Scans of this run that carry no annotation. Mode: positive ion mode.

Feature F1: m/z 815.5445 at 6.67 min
# high (over 50%)
538.393 / 537.393
# mid (10 to 50%)
682.321 / 544.099 / 539.386 / 452.904 / 244.884 / 232.882 / 219.176 / 164.937

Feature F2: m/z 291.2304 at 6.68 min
# high (over 50%)
179.105 / 161.099
# mid (10 to 50%)
245.308 / 233.146 / 180.108 / 176.117 / 148.076 / 133.059 / 131.075 / 114.973

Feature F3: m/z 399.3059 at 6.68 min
# high (over 50%)
399.305
# mid (10 to 50%)
141.077
# low (up to 10%)
300.233 / 272.810 / 263.903 / 237.187 / 219.176 / 189.166 / 177.128 / 69.088

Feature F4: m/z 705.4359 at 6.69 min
# high (over 50%)
648.381 / 536.254 / 480.197 / 188.109
# mid (10 to 50%)
662.404 / 649.388 / 606.335 / 550.266 / 537.251 / 481.194

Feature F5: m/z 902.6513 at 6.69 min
# high (over 50%)
537.385 / 388.247
# mid (10 to 50%)
898.613 / 538.392 / 390.250 / 389.247 / 389.170 / 297.185 / 263.179 / 173.059

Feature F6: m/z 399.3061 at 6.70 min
# high (over 50%)
399.307
# mid (10 to 50%)
383.166 / 294.867 / 232.184 / 217.000 / 160.106 / 134.097 / 126.086 / 123.117 / 122.065

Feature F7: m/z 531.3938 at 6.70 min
# high (over 50%)
403.188 / 216.985 / 143.012 / 115.018 / 105.001
# mid (10 to 50%)
247.210 / 207.978 / 146.099 / 144.959 / 133.089

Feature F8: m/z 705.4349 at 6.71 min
# high (over 50%)
662.393 / 648.378 / 592.312 / 537.398 / 536.240 / 188.110
# mid (10 to 50%)
674.353 / 537.255 / 404.157 / 189.108

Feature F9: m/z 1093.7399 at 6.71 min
# high (over 50%)
579.333 / 578.327 / 577.331
# mid (10 to 50%)
581.338 / 580.325 / 537.382 / 411.148 / 409.151 / 242.958 / 240.959

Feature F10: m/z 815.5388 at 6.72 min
# high (over 50%)
538.395 / 537.392
# mid (10 to 50%)
659.345 / 539.396 / 537.531 / 385.304 / 305.161 / 301.140 / 278.096 / 163.069

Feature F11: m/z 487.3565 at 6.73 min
# high (over 50%)
487.361
# mid (10 to 50%)
428.402 / 353.077 / 343.789 / 336.290 / 163.158 / 133.100
# low (up to 10%)
422.809 / 330.983 / 328.125

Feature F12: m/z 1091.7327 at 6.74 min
# high (over 50%)
577.329
# mid (10 to 50%)
580.335 / 579.333 / 578.329 / 575.448 / 412.140 / 409.143 / 306.898 / 242.956 / 240.961

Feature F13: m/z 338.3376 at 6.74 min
# high (over 50%)
208.032 / 198.973 / 177.088
# mid (10 to 50%)
282.189 / 282.039 / 235.008 / 216.979 / 168.993 / 164.973 / 108.996

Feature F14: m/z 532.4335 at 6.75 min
# high (over 50%)
143.015 / 104.997
# mid (10 to 50%)
403.184 / 385.169 / 366.188 / 234.990 / 216.986 / 177.165 / 177.016 / 115.026

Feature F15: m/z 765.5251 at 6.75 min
# high (over 50%)
765.528
# mid (10 to 50%)
537.387 / 450.311
# low (up to 10%)
709.983 / 685.432 / 680.486 / 317.249 / 271.251 / 261.789 / 249.145

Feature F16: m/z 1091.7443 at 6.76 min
# high (over 50%)
577.330
# mid (10 to 50%)
579.326 / 578.337 / 538.397 / 411.143 / 410.158 / 409.142 / 242.957 / 241.959 / 240.960

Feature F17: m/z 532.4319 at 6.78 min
# high (over 50%)
143.014 / 105.001
# mid (10 to 50%)
403.217 / 385.168 / 302.164 / 254.076 / 216.976 / 161.027 / 145.009 / 135.108

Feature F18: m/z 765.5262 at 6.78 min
# high (over 50%)
765.537
# mid (10 to 50%)
739.603 / 538.403 / 537.393 / 408.253 / 251.156 / 216.986
# low (up to 10%)
543.365 / 388.140 / 163.148

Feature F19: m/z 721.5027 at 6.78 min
# high (over 50%)
721.503
# low (up to 10%)
695.443 / 685.430 / 573.893 / 526.284 / 353.129 / 308.892 / 259.117 / 174.052 / 151.114

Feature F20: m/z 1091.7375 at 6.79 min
# high (over 50%)
579.328 / 577.336 / 242.959
# mid (10 to 50%)
580.334 / 578.337 / 577.510 / 411.145 / 409.143 / 242.991 / 233.909

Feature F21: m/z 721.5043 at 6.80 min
# high (over 50%)
721.505
# low (up to 10%)
662.753 / 539.503 / 537.397 / 453.392 / 427.785 / 357.154 / 287.136 / 212.901 / 87.056

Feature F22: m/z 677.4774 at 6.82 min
# high (over 50%)
677.477
# low (up to 10%)
645.720 / 613.140 / 611.485 / 538.384 / 537.404 / 491.899 / 487.583 / 481.279 / 403.172

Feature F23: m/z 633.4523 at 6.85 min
# high (over 50%)
633.456
# low (up to 10%)
424.166 / 409.936 / 331.218 / 296.130 / 285.997 / 259.124 / 203.942 / 118.085 / 105.070

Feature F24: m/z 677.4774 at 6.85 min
# high (over 50%)
677.476
# mid (10 to 50%)
537.394
# low (up to 10%)
538.381 / 537.305 / 511.280 / 390.199 / 225.987 / 216.986 / 160.081 / 132.042

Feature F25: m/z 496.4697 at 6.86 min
# high (over 50%)
396.378 / 339.326
# mid (10 to 50%)
478.449 / 478.157 / 438.367 / 410.367 / 382.372 / 185.080 / 177.157 / 145.100

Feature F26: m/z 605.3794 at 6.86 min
# high (over 50%)
537.387
# mid (10 to 50%)
603.382 / 538.383 / 448.763 / 435.247 / 265.957 / 202.999 / 186.955 / 180.944 / 155.067

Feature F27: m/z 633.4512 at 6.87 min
# high (over 50%)
633.452
# low (up to 10%)
610.384 / 591.380 / 500.651 / 439.255 / 437.236 / 400.035 / 218.996 / 187.920 / 170.006

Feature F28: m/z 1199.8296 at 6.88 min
# high (over 50%)
537.389
# mid (10 to 50%)
686.447 / 685.421 / 539.397 / 538.401 / 537.305 / 536.360
# low (up to 10%)
386.927 / 368.077 / 179.221

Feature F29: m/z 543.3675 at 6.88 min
# high (over 50%)
541.391 / 540.409 / 512.207 / 437.139 / 405.150 / 333.090 / 329.118 / 190.969 / 166.960 / 164.930

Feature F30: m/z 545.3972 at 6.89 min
# high (over 50%)
545.402
# mid (10 to 50%)
331.099 / 234.956
# low (up to 10%)
330.114 / 222.093 / 188.993 / 180.947 / 172.954 / 84.994 / 47.996

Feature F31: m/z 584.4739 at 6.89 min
# high (over 50%)
581.355 / 484.182 / 427.151 / 388.197 / 369.355 / 368.349 / 359.980 / 304.080 / 158.962 / 124.121

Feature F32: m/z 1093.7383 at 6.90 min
# high (over 50%)
577.330
# mid (10 to 50%)
580.333 / 579.327 / 578.337 / 412.153 / 411.146 / 409.144 / 242.959 / 240.955
# low (up to 10%)
581.331

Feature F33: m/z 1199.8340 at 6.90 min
# high (over 50%)
537.392
# mid (10 to 50%)
686.444 / 685.435 / 539.407 / 538.398
# low (up to 10%)
1197.714 / 805.131 / 687.441 / 540.409 / 352.901

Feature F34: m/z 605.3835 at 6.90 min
# high (over 50%)
537.392
# mid (10 to 50%)
529.389 / 515.071 / 264.061 / 225.037 / 214.078 / 213.020 / 204.138 / 149.068 / 117.089

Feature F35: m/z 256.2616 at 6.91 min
# high (over 50%)
256.261
# mid (10 to 50%)
244.109 / 171.929 / 171.100 / 153.137 / 142.074 / 130.062 / 118.955 / 102.092 / 93.068

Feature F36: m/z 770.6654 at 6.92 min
# high (over 50%)
256.262 / 143.015
# mid (10 to 50%)
332.215 / 329.220 / 185.890 / 161.027 / 144.018 / 143.043 / 117.014 / 115.023

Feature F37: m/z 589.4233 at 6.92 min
# high (over 50%)
589.432
# mid (10 to 50%)
546.380 / 520.806 / 501.377 / 434.226 / 323.182 / 216.986 / 184.001 / 175.091 / 159.113

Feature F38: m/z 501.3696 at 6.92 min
# high (over 50%)
501.374
# mid (10 to 50%)
342.273 / 237.929 / 121.029
# low (up to 10%)
376.328 / 338.246 / 222.150 / 161.100 / 120.083 / 116.077

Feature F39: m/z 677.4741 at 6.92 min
# high (over 50%)
677.479
# mid (10 to 50%)
675.826 / 538.419 / 537.394 / 536.442 / 321.053 / 240.000 / 178.933 / 163.107 / 144.086

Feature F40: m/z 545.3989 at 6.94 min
# high (over 50%)
545.406
# mid (10 to 50%)
413.910 / 368.741 / 331.131 / 331.102 / 232.988 / 232.007 / 230.999 / 226.913 / 164.927

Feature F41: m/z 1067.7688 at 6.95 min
# high (over 50%)
555.267 / 553.365 / 538.389
# mid (10 to 50%)
602.369 / 556.277 / 555.373 / 554.367 / 551.519 / 537.384 / 144.026

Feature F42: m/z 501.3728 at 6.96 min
# high (over 50%)
501.373
# low (up to 10%)
464.439 / 360.963 / 313.157 / 308.207 / 244.218 / 225.135 / 203.175 / 199.850 / 145.107

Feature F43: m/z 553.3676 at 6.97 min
# high (over 50%)
551.403 / 551.343 / 550.632 / 539.480 / 471.020 / 216.751 / 202.110 / 155.000 / 111.053 / 105.070

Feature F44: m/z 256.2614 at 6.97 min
# high (over 50%)
241.100
# mid (10 to 50%)
243.111 / 242.106 / 240.095 / 239.084 / 226.074 / 215.086 / 171.104
# low (up to 10%)
241.137 / 170.074

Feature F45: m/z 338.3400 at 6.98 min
# high (over 50%)
224.126
# mid (10 to 50%)
336.250 / 252.990 / 225.127 / 195.089 / 194.081 / 155.007 / 152.108 / 150.092 / 96.899

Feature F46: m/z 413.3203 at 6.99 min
# high (over 50%)
413.323
# mid (10 to 50%)
397.427 / 330.306 / 313.185 / 231.063 / 224.109 / 215.981 / 173.903 / 132.042 / 101.021

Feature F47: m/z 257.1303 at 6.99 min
# high (over 50%)
242.107 / 241.099 / 240.092
# mid (10 to 50%)
255.110 / 244.176 / 243.108 / 239.809 / 239.084 / 226.074 / 194.203

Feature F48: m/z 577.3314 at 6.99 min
# high (over 50%)
577.338 / 242.955 / 240.958
# mid (10 to 50%)
410.145 / 409.142 / 366.036 / 306.163 / 187.955 / 168.936 / 95.892

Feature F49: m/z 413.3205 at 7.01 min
# high (over 50%)
413.321
# mid (10 to 50%)
353.279 / 257.227 / 218.110 / 203.107 / 164.960 / 149.134 / 121.097 / 107.081
# low (up to 10%)
122.036

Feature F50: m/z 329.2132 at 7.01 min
# high (over 50%)
216.983 / 162.939
# mid (10 to 50%)
247.035 / 245.019 / 196.931 / 190.988 / 182.963 / 166.940 / 146.926 / 89.896

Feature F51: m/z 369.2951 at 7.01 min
# high (over 50%)
369.295
# mid (10 to 50%)
351.138 / 311.200 / 305.240 / 255.118 / 185.109 / 156.177 / 149.129 / 144.136 / 62.910

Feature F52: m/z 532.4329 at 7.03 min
# high (over 50%)
385.170 / 143.015 / 115.021 / 105.000
# mid (10 to 50%)
282.106 / 270.151 / 234.996 / 161.025 / 145.100 / 115.052

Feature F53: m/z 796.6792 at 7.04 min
# high (over 50%)
143.016
# mid (10 to 50%)
544.370 / 543.362 / 537.392 / 509.149 / 459.282 / 329.208 / 282.281 / 171.124 / 171.012

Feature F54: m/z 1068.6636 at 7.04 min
# high (over 50%)
553.254
# mid (10 to 50%)
555.255 / 554.258
# low (up to 10%)
556.275 / 554.368 / 554.105 / 539.384 / 538.372 / 537.402 / 419.183

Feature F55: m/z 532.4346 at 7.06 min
# high (over 50%)
143.017 / 119.085 / 105.001
# mid (10 to 50%)
403.184 / 385.166 / 180.979 / 144.962 / 115.021 / 106.004 / 89.004

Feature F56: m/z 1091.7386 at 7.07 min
# high (over 50%)
579.330 / 577.331
# mid (10 to 50%)
581.342 / 580.333 / 578.338 / 537.394 / 411.137 / 410.137 / 409.145 / 240.959

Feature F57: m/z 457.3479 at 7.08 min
# high (over 50%)
457.351
# mid (10 to 50%)
135.120
# low (up to 10%)
455.424 / 413.404 / 345.156 / 283.126 / 233.186 / 220.031 / 163.145 / 137.123

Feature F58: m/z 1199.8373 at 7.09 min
# high (over 50%)
537.392
# mid (10 to 50%)
686.440 / 685.431 / 538.393
# low (up to 10%)
540.392 / 539.392 / 538.078 / 387.323 / 152.975 / 150.066

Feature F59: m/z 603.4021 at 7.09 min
# high (over 50%)
603.407 / 538.401 / 537.386 / 471.331
# mid (10 to 50%)
529.362 / 527.335 / 308.095 / 252.081 / 210.122 / 200.145

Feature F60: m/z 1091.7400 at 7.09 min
# high (over 50%)
577.332
# mid (10 to 50%)
580.337 / 579.332 / 578.332 / 537.388 / 411.140 / 410.151 / 409.146 / 242.958 / 240.957

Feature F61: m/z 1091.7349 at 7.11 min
# high (over 50%)
579.331 / 577.334
# mid (10 to 50%)
580.332 / 578.335 / 411.142 / 410.149 / 409.146 / 240.959
# low (up to 10%)
580.401 / 241.954

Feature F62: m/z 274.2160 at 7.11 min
# high (over 50%)
259.191 / 258.187 / 244.168 / 242.096
# mid (10 to 50%)
260.197 / 259.258 / 202.121 / 188.160 / 160.026 / 147.068

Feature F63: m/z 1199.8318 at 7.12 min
# high (over 50%)
537.391
# mid (10 to 50%)
685.439 / 538.394
# low (up to 10%)
690.277 / 689.271 / 687.434 / 686.436 / 539.394 / 352.888 / 219.181

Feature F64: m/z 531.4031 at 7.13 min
# high (over 50%)
143.015
# mid (10 to 50%)
493.335 / 385.171 / 295.192 / 164.976 / 115.023 / 111.877 / 105.000 / 74.995 / 64.911

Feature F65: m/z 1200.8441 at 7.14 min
# high (over 50%)
537.392
# mid (10 to 50%)
686.432 / 685.429 / 540.403 / 539.398 / 538.398
# low (up to 10%)
691.260 / 689.262 / 687.442 / 369.204

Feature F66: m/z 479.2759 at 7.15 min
# high (over 50%)
479.275
# mid (10 to 50%)
422.204 / 335.222 / 328.309 / 193.971 / 191.134 / 171.119 / 135.113 / 121.099 / 95.081

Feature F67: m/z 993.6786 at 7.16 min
# high (over 50%)
537.390 / 479.277
# mid (10 to 50%)
685.430 / 538.397 / 480.278 / 464.432 / 425.897 / 390.160 / 275.209 / 143.017

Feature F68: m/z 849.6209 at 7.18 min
# high (over 50%)
537.390
# mid (10 to 50%)
807.967 / 543.950 / 539.401 / 538.395 / 329.208 / 143.018 / 109.984
# low (up to 10%)
494.117 / 190.123

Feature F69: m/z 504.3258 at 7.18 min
# high (over 50%)
504.329 / 484.379 / 444.294 / 302.316 / 299.117 / 190.128 / 153.125 / 150.132 / 109.092 / 105.070

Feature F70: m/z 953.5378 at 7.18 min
# high (over 50%)
731.412 / 675.354 / 619.279 / 563.224 / 537.391 / 163.110 / 149.055
# mid (10 to 50%)
768.349 / 457.184 / 143.018

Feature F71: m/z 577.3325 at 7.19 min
# high (over 50%)
242.954 / 240.957 / 168.936
# mid (10 to 50%)
575.373 / 574.504 / 409.155 / 221.000 / 196.941 / 175.146 / 170.934

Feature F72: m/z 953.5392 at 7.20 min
# high (over 50%)
564.232 / 563.218
# mid (10 to 50%)
676.350 / 675.349 / 620.290 / 619.292 / 563.229 / 537.394 / 441.320 / 163.110

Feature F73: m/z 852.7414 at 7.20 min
# high (over 50%)
143.016
# mid (10 to 50%)
807.997 / 611.391 / 538.395 / 537.383 / 338.347 / 329.206 / 321.310 / 177.159 / 161.024

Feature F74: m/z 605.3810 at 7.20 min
# high (over 50%)
603.409 / 538.401
# mid (10 to 50%)
605.375 / 539.364 / 537.391 / 495.272 / 312.182 / 307.111 / 301.296 / 71.078

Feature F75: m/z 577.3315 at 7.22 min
# high (over 50%)
240.959
# mid (10 to 50%)
577.324 / 411.129 / 409.138 / 284.166 / 242.957 / 241.960 / 168.941 / 54.967 / 51.935

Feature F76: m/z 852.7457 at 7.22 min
# high (over 50%)
143.014
# mid (10 to 50%)
808.013 / 807.977 / 755.506 / 539.408 / 538.386 / 338.346 / 329.207 / 162.021 / 136.128

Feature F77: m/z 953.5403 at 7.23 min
# high (over 50%)
731.420 / 675.350 / 619.282 / 564.229 / 563.226 / 537.407 / 415.174 / 163.110
# mid (10 to 50%)
149.060 / 107.049

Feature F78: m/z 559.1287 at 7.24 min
# high (over 50%)
559.127
# mid (10 to 50%)
557.382 / 452.756 / 331.208 / 328.962 / 266.015 / 210.018 / 198.047 / 151.075 / 93.005

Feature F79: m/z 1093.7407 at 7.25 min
# high (over 50%)
579.331 / 577.333
# mid (10 to 50%)
580.328 / 578.340 / 411.145 / 409.147 / 240.958
# low (up to 10%)
410.143 / 242.956 / 168.937

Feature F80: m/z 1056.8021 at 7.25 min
# high (over 50%)
539.394 / 538.397 / 537.392
# mid (10 to 50%)
540.394
# low (up to 10%)
541.396

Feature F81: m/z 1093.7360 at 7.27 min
# high (over 50%)
579.331 / 577.329
# mid (10 to 50%)
580.331 / 578.336 / 537.388 / 411.141 / 410.151 / 409.146 / 242.955 / 240.956

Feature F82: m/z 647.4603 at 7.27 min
# high (over 50%)
617.410 / 537.397 / 231.205 / 189.070 / 171.142 / 147.115 / 138.086 / 121.143
# mid (10 to 50%)
190.936 / 130.062

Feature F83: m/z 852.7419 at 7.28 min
# high (over 50%)
143.016
# mid (10 to 50%)
808.009 / 689.263 / 538.396 / 338.333 / 329.216 / 256.975 / 161.026 / 144.019 / 115.025

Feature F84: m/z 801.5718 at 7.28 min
# high (over 50%)
751.380 / 749.363 / 545.368 / 537.391 / 460.278 / 287.239 / 162.937
# mid (10 to 50%)
571.330 / 543.368 / 375.182

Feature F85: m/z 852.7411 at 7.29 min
# high (over 50%)
143.015
# mid (10 to 50%)
808.037 / 807.989 / 675.961 / 537.386 / 339.283 / 336.159 / 329.212 / 278.129 / 123.114

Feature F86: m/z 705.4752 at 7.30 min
# high (over 50%)
705.471
# mid (10 to 50%)
670.961 / 537.393 / 534.324 / 506.668 / 217.934 / 193.079 / 180.976 / 155.069 / 150.992

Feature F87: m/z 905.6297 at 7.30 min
# high (over 50%)
537.387
# mid (10 to 50%)
514.141 / 406.943 / 391.220 / 389.299 / 174.129 / 169.200 / 167.084 / 120.002 / 109.102

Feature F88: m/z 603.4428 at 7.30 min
# high (over 50%)
603.440 / 538.398
# mid (10 to 50%)
537.393 / 517.371 / 399.259 / 292.150 / 274.138 / 247.151 / 228.128 / 155.990

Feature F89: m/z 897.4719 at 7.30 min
# high (over 50%)
563.224 / 537.391 / 205.129 / 163.112 / 107.051
# mid (10 to 50%)
675.352 / 564.230 / 538.397 / 471.240 / 310.146

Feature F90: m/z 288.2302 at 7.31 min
# high (over 50%)
288.231 / 272.200
# mid (10 to 50%)
273.206 / 258.183
# low (up to 10%)
274.209 / 232.165 / 231.161 / 230.153 / 217.144 / 216.138

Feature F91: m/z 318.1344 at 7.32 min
# high (over 50%)
141.020 / 114.010
# mid (10 to 50%)
161.095 / 146.070 / 143.017 / 142.026 / 133.101 / 131.085 / 116.005 / 105.072

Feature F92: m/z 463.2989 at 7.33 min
# high (over 50%)
463.302
# mid (10 to 50%)
434.257 / 389.221 / 357.274 / 312.696 / 233.225 / 218.125 / 173.132 / 119.081 / 80.096

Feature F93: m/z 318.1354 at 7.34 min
# high (over 50%)
141.020
# mid (10 to 50%)
178.123 / 161.096 / 143.018 / 135.102 / 133.101 / 128.063 / 116.009 / 114.010 / 105.069

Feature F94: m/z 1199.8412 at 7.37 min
# high (over 50%)
537.392
# mid (10 to 50%)
539.397 / 538.395
# low (up to 10%)
1197.826 / 691.387 / 686.436 / 685.424 / 540.396

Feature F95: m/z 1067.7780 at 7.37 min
# high (over 50%)
537.395
# mid (10 to 50%)
685.428 / 553.375 / 552.404 / 551.409 / 539.389 / 538.396 / 314.187 / 313.193 / 143.016

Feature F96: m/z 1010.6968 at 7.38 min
# high (over 50%)
537.394
# mid (10 to 50%)
538.397 / 497.296 / 496.294
# low (up to 10%)
540.391 / 539.393 / 498.299

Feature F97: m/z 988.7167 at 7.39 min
# high (over 50%)
418.246 / 362.186
# mid (10 to 50%)
475.313 / 474.312 / 419.255 / 363.187 / 306.126
# low (up to 10%)
420.235 / 364.186 / 143.017

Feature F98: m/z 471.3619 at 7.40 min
# high (over 50%)
362.188 / 306.124 / 250.062
# mid (10 to 50%)
363.185 / 307.127 / 251.067 / 174.032 / 147.116
# low (up to 10%)
246.076 / 189.157

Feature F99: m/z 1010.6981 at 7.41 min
# high (over 50%)
537.395
# mid (10 to 50%)
538.395 / 497.295 / 496.294
# low (up to 10%)
540.401 / 539.392 / 498.297 / 207.206 / 143.016

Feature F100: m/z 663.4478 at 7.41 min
# high (over 50%)
608.400 / 607.381 / 551.320 / 495.262 / 345.162
# mid (10 to 50%)
663.448 / 661.448 / 609.394 / 552.327 / 496.265

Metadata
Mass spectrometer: maXis
Study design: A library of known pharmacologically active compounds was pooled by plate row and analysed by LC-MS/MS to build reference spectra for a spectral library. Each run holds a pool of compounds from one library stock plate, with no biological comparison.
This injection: extract: methanol; dose: 10 µM; run type: standard
Project: NIH Pharmacologically Active Library
